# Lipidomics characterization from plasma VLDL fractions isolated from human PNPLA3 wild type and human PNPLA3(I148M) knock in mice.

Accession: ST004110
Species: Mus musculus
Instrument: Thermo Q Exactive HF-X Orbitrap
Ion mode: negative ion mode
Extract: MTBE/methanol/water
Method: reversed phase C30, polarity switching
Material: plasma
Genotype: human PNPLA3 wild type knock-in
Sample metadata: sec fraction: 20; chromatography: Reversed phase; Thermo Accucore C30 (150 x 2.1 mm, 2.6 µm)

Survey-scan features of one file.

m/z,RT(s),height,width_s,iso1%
286.116,1131,7.0e4,7,-
525.471,1132,1.0e5,29,-
399.960,1132,8.5e4,23,-
244.107,1133,7.9e4,8,-
386.130,1133,7.5e4,11,-
540.510,1134,7.7e4,9,-
228.905,1134,6.4e4,6,-
249.214,1135,9.7e4,21,-
315.082,1135,7.6e4,11,-
301.524,1135,7.1e4,31,-
362.941,1136,9.9e4,49,-
568.540,1136,8.2e4,14,-
579.573,1137,9.0e4,19,-
624.861,1137,8.7e4,5,-
500.906,1137,7.4e4,4,-
709.647,1138,1.1e5,41,-
540.858,1138,8.0e4,22,-
762.602,1139,9.6e4,10,-
667.625,1139,9.2e4,32,-
427.157,1139,8.8e4,12,-
743.597,1139,8.6e4,5,-
514.894,1140,1.1e5,10,-
582.882,1140,6.3e4,13,-
840.946,1141,9.5e4,33,-
331.113,1141,6.4e4,11,-
536.864,1142,9.8e4,58,-
245.989,1142,8.8e4,33,-
285.968,1142,8.3e4,12,-
306.920,1142,1.2e5,45,-
313.047,1142,1.1e5,27,-
231.049,1142,9.8e4,7,-
554.874,1142,9.3e4,101,-
719.588,1142,8.6e4,21,-
247.795,1143,8.3e4,10,-
224.963,1144,1.3e5,6,-
397.369,1144,7.9e4,10,-
262.124,1144,7.2e4,9,-
602.854,1144,6.0e4,10,-
694.637,1145,2.0e5,5,-
772.959,1145,9.9e4,18,-
384.084,1146,8.9e4,6,-
552.943,1146,8.2e4,14,-
344.091,1146,8.2e4,13,-
385.939,1146,8.1e4,8,-
337.906,1147,9.1e4,24,-
367.907,1147,8.1e4,11,-
208.073,1148,1.0e5,11,-
736.587,1148,9.4e4,5,-
593.589,1148,9.3e4,11,-
375.164,1148,7.5e4,6,-
285.909,1148,7.4e4,19,-
224.961,1150,1.6e5,41,-
485.421,1150,1.2e5,59,-
219.099,1150,6.6e4,13,-
250.964,1150,6.1e4,6,-
278.111,1150,1.0e5,43,-
249.214,1150,1.0e5,4,-
317.966,1150,9.1e4,24,-
455.152,1150,8.8e4,15,-
249.120,1150,8.3e4,9,-
525.471,1150,7.8e4,18,-
596.571,1150,6.9e4,8,-
346.997,1150,5.9e4,10,-
510.498,1151,1.0e5,14,-
372.127,1151,9.3e4,145,-
758.943,1151,8.3e4,10,-
586.838,1151,7.3e4,6,-
248.829,1152,9.7e4,40,-
294.180,1152,8.8e4,17,-
238.932,1152,8.5e4,5,-
236.106,1152,8.0e4,8,-
386.130,1152,6.1e4,8,-
247.983,1153,9.4e4,13,-
525.491,1153,6.7e4,7,-
455.411,1155,9.3e4,46,-
538.927,1156,1.2e5,22,-
654.827,1156,1.1e5,34,-
331.113,1156,8.7e4,8,-
238.008,1156,6.3e4,22,-
512.478,1156,5.5e4,7,-
568.893,1157,1.1e5,30,-
264.935,1157,8.3e4,11,-
597.546,1157,7.7e4,6,-
384.083,1157,7.5e4,13,-
342.054,1157,6.9e4,11,-
262.990,1157,7.5e4,5,-
607.605,1157,7.3e4,22,-
257.125,1157,7.1e4,7,-
399.960,1158,8.2e4,22,-
428.102,1158,6.0e4,14,-
245.989,1159,7.6e4,29,-
246.978,1159,7.2e4,7,-
232.932,1160,1.4e5,25,-
543.028,1160,7.6e4,26,-
421.943,1160,7.2e4,5,-
540.509,1161,8.9e4,11,-
411.385,1161,8.2e4,32,-
427.156,1161,8.1e4,10,-
514.921,1161,7.4e4,12,-
656.887,1161,7.3e4,11,-
208.049,1161,6.3e4,22,-
736.587,1162,8.6e4,13,-
668.628,1162,6.9e4,12,-
297.153,1162,6.1e4,7,-
313.047,1163,7.3e4,11,-
248.830,1164,8.9e4,5,-
1011.873,1164,7.2e4,7,-
361.148,1164,6.1e4,11,-
374.907,1165,1.0e5,63,-
244.107,1165,8.2e4,13,-
743.596,1166,7.3e4,6,-
285.909,1166,6.5e4,13,-
362.876,1167,1.0e5,5,-
510.498,1167,1.0e5,24,-
793.630,1167,9.9e4,19,-
262.990,1167,8.8e4,15,-
301.524,1167,6.0e4,5,-
372.127,1168,8.3e4,13,-
286.116,1168,7.2e4,8,-
236.106,1168,7.1e4,20,-
593.589,1169,9.9e4,14,-
315.082,1169,7.3e4,39,-
920.953,1169,5.7e4,11,-
250.160,1171,9.2e4,25,-
375.164,1171,7.4e4,22,-
522.911,1171,6.0e4,5,-
224.958,1171,1.4e5,17,-
525.491,1171,7.0e4,7,-
624.860,1171,6.9e4,40,-
232.932,1172,1.2e5,20,-
838.949,1173,1.4e5,36,-
719.587,1173,1.1e5,47,-
427.157,1173,9.2e4,14,-
439.889,1173,7.9e4,11,-
231.049,1173,7.6e4,32,-
580.577,1173,6.0e4,11,-
208.073,1174,9.3e4,5,-
582.909,1174,8.9e4,11,-
342.054,1174,8.1e4,9,-
723.687,1174,7.8e4,18,-
567.537,1175,2.1e5,111,-
731.623,1175,1.2e5,19,-
457.167,1175,8.0e4,10,-
400.108,1175,8.0e4,8,-
597.546,1175,7.9e4,20,-
553.502,1175,7.4e4,8,-
428.102,1175,7.0e4,16,-
540.509,1175,6.5e4,11,-
238.008,1176,9.7e4,10,-
266.911,1176,8.2e4,16,-
552.942,1176,7.8e4,15,-
257.126,1176,6.7e4,13,-
241.095,1177,8.9e4,46,-
228.906,1178,1.9e5,10,-
225.897,1178,1.6e5,10,-
540.858,1178,9.5e4,30,-
367.907,1178,8.4e4,12,-
278.111,1178,1.2e5,14,-
581.554,1178,8.7e4,18,-
758.943,1178,6.4e4,4,-
372.127,1179,6.9e4,8,-
202.918,1180,1.1e5,39,-
262.124,1180,7.8e4,11,-
249.214,1181,1.0e5,29,-
386.130,1181,8.2e4,28,-
656.823,1182,7.7e4,19,-
736.586,1183,8.1e4,10,-
243.060,1184,1.1e5,25,-
442.895,1184,9.3e4,11,-
212.988,1184,6.3e4,18,-
247.795,1185,7.7e4,15,-
552.545,1185,6.1e4,14,-
203.021,1185,9.7e4,44,-
285.968,1185,9.0e4,4,-
399.960,1185,8.2e4,8,-
294.179,1186,7.8e4,16,-
208.073,1186,7.8e4,9,-
466.945,1187,1.0e5,7,-
602.854,1187,7.0e4,7,-
286.027,1187,6.7e4,11,-
385.135,1187,5.7e4,12,-
248.829,1188,1.1e5,32,-
635.636,1188,5.6e4,11,-
525.471,1189,8.4e4,6,-
286.116,1189,6.2e4,18,-
840.947,1190,9.2e4,43,-
367.907,1190,6.3e4,9,-
709.647,1191,1.1e5,37,-
241.095,1191,8.6e4,28,-
457.389,1191,7.2e4,8,-
521.914,1191,6.1e4,7,-
426.985,1191,5.5e4,7,-
231.049,1192,1.1e5,31,-
262.990,1192,8.5e4,11,-
386.130,1192,8.4e4,9,-
798.608,1192,1.2e5,49,-
236.106,1192,8.4e4,11,-
588.835,1192,6.4e4,6,-
245.989,1193,1.4e5,22,-
247.094,1193,8.3e4,13,-
219.098,1193,6.9e4,23,-
249.214,1194,9.6e4,31,-
458.895,1194,8.0e4,18,-
557.502,1194,5.8e4,4,-
581.554,1195,9.7e4,7,-
399.960,1195,8.1e4,21,-
653.610,1195,6.5e4,15,-
384.949,1196,1.6e5,33,-
232.932,1196,1.5e5,9,-
568.540,1196,9.6e4,59,-
609.585,1196,8.6e4,7,-
250.161,1196,8.0e4,12,-
679.663,1196,6.6e4,10,-
278.111,1197,9.4e4,9,-
209.927,1197,6.6e4,8,-
337.907,1198,6.7e4,9,-
255.110,1198,5.9e4,9,-
224.960,1199,1.4e5,12,-
471.405,1199,8.5e4,8,-
213.099,1199,6.9e4,10,-
365.135,1199,6.4e4,6,-
457.167,1200,9.1e4,17,-
756.946,1200,8.7e4,28,-
276.104,1200,6.8e4,9,-
635.636,1200,6.1e4,10,-
596.572,1200,1.0e5,26,-
248.928,1200,7.9e4,6,-
529.472,1200,7.5e4,11,-
262.124,1200,7.5e4,10,-
442.895,1201,1.0e5,19,-
524.514,1201,9.9e4,108,-
372.127,1201,8.1e4,17,-
552.942,1201,7.1e4,9,-
471.147,1201,6.3e4,7,-
390.871,1202,7.3e4,12,-
724.690,1202,6.2e4,15,-
235.919,1202,5.6e4,6,-
538.530,1203,1.3e5,55,-
341.158,1203,7.8e4,9,-
737.582,1203,7.3e4,11,-
249.023,1204,1.3e5,23,-
207.931,1204,6.2e4,11,-
743.596,1205,1.1e5,12,-
262.990,1206,8.7e4,8,-
227.982,1206,6.8e4,7,-
361.148,1207,7.7e4,6,-
466.945,1210,1.0e5,22,-
301.526,1210,7.3e4,9,-
342.053,1210,7.3e4,15,-
348.870,1211,1.4e5,24,-
317.966,1211,1.0e5,69,-
588.835,1211,7.6e4,10,-
304.127,1211,7.5e4,8,-
229.937,1211,7.1e4,7,-
285.968,1211,6.2e4,9,-
228.964,1211,5.5e4,8,-
595.568,1212,2.2e5,25,-
257.126,1213,7.9e4,30,-
510.883,1213,7.4e4,17,-
248.949,1215,2.3e5,13,-
618.867,1215,9.8e4,27,-
731.623,1215,9.1e4,43,-
510.498,1215,8.1e4,11,-
244.107,1215,7.6e4,24,-
246.121,1215,6.4e4,7,-
371.169,1215,5.7e4,8,-
228.905,1216,1.2e5,12,-
508.894,1216,7.8e4,25,-
439.889,1216,7.6e4,11,-
345.983,1216,7.4e4,31,-
426.985,1217,9.5e4,8,-
247.094,1217,7.8e4,15,-
385.135,1217,7.5e4,11,-
568.540,1217,6.1e4,5,-
266.910,1218,9.3e4,53,-
719.588,1218,8.3e4,13,-
264.934,1219,9.4e4,67,-
854.962,1219,8.6e4,19,-
679.663,1219,8.3e4,24,-
200.919,1220,1.5e5,34,-
225.897,1220,9.6e4,7,-
367.907,1220,8.6e4,24,-
514.894,1221,1.1e5,39,-
386.130,1221,8.2e4,24,-
208.073,1221,7.5e4,10,-
779.749,1221,6.9e4,5,-
259.936,1221,6.0e4,6,-
343.174,1221,8.3e4,6,-
581.554,1222,8.8e4,9,-
249.119,1222,8.4e4,27,-
580.577,1222,8.0e4,6,-
400.109,1222,6.0e4,16,-
224.957,1223,1.3e5,8,-
568.892,1223,1.1e5,37,-
248.830,1223,9.9e4,24,-
553.522,1224,9.2e4,11,-
229.131,1224,5.5e4,7,-
249.009,1225,2.1e5,9,-
203.021,1226,7.7e4,14,-
756.947,1226,6.3e4,5,-
485.162,1227,7.5e4,18,-
367.907,1227,7.4e4,18,-
608.847,1227,6.5e4,6,-
300.132,1227,6.4e4,6,-
241.095,1227,7.9e4,16,-
361.148,1227,6.2e4,4,-
362.876,1228,1.2e5,45,-
536.929,1228,9.3e4,17,-
255.110,1228,7.5e4,13,-
548.884,1228,6.8e4,12,-
482.467,1228,6.6e4,10,-
375.164,1228,6.5e4,4,-
224.959,1229,1.7e5,46,-
556.872,1229,1.1e5,10,-
358.086,1229,1.0e5,129,-
653.610,1229,1.0e5,31,-
467.948,1229,9.2e4,52,-
581.554,1229,9.1e4,11,-
342.053,1229,9.1e4,13,-
486.424,1229,8.9e4,16,-
262.990,1229,8.5e4,24,-
238.008,1229,8.2e4,20,-
286.117,1229,7.1e4,11,-
581.533,1229,6.5e4,8,-
995.881,1230,1.5e5,6,-
314.109,1230,1.1e5,41,-
421.943,1230,8.8e4,5,-
568.541,1230,6.1e4,10,-
362.942,1231,9.8e4,28,-
426.985,1231,8.5e4,11,-
212.988,1231,7.4e4,37,-
348.870,1232,1.5e5,26,-
492.856,1232,9.4e4,24,-
503.907,1232,5.9e4,7,-
257.126,1233,1.1e5,39,-
225.897,1233,1.1e5,35,-
471.943,1233,9.8e4,8,-
715.614,1233,7.9e4,9,-
588.836,1233,6.2e4,8,-
371.902,1234,1.1e5,60,-
510.882,1234,7.9e4,12,-
807.781,1234,7.7e4,17,-
552.545,1234,1.0e5,45,-
635.636,1234,8.2e4,15,-
239.130,1234,8.1e4,21,-
301.524,1235,6.0e4,6,-
604.851,1236,1.2e5,12,-
566.561,1236,1.0e5,62,-
624.603,1236,9.7e4,19,-
249.023,1236,9.1e4,9,-
596.572,1236,8.9e4,38,-
608.846,1236,8.5e4,9,-
838.949,1236,8.1e4,5,-
231.048,1236,8.0e4,14,-
247.795,1236,8.0e4,30,-
427.107,1236,6.6e4,10,-
584.906,1237,1.2e5,17,-
243.060,1237,1.1e5,16,-
574.885,1237,7.7e4,11,-
219.099,1237,7.2e4,6,-
679.663,1239,9.3e4,4,-
372.127,1240,8.5e4,11,-
400.109,1240,7.3e4,10,-
249.214,1241,1.3e5,33,-
358.086,1241,1.2e5,8,-
542.855,1241,8.8e4,20,-
259.105,1241,8.1e4,4,-
250.160,1242,1.0e5,25,-
230.042,1242,8.4e4,144,-
622.624,1242,6.1e4,4,-
588.836,1242,5.7e4,4,-
248.949,1242,2.1e5,10,-
580.577,1242,1.2e5,81,-
203.021,1242,7.7e4,5,-
534.867,1242,6.4e4,8,-
325.185,1243,1.3e5,56,-
798.608,1243,1.1e5,21,-
249.220,1243,8.0e4,5,-
510.498,1243,7.4e4,23,-
743.596,1244,1.0e5,6,-
793.630,1244,1.0e5,33,-
403.159,1244,7.5e4,6,-
268.908,1244,6.7e4,7,-
426.951,1245,8.0e4,10,-
641.598,1245,7.8e4,12,-
201.113,1245,5.7e4,10,-
248.828,1246,1.2e5,39,-
460.892,1246,8.0e4,40,-
293.103,1246,7.7e4,10,-
508.869,1246,6.9e4,12,-
281.944,1247,6.2e4,6,-
565.557,1248,2.3e5,72,-
529.472,1248,1.3e5,22,-
510.883,1248,1.1e5,12,-
482.467,1248,9.1e4,24,-
702.588,1248,8.8e4,7,-
341.159,1248,7.2e4,9,-
486.952,1249,9.4e4,13,-
246.121,1249,7.8e4,15,-
582.881,1249,7.1e4,8,-
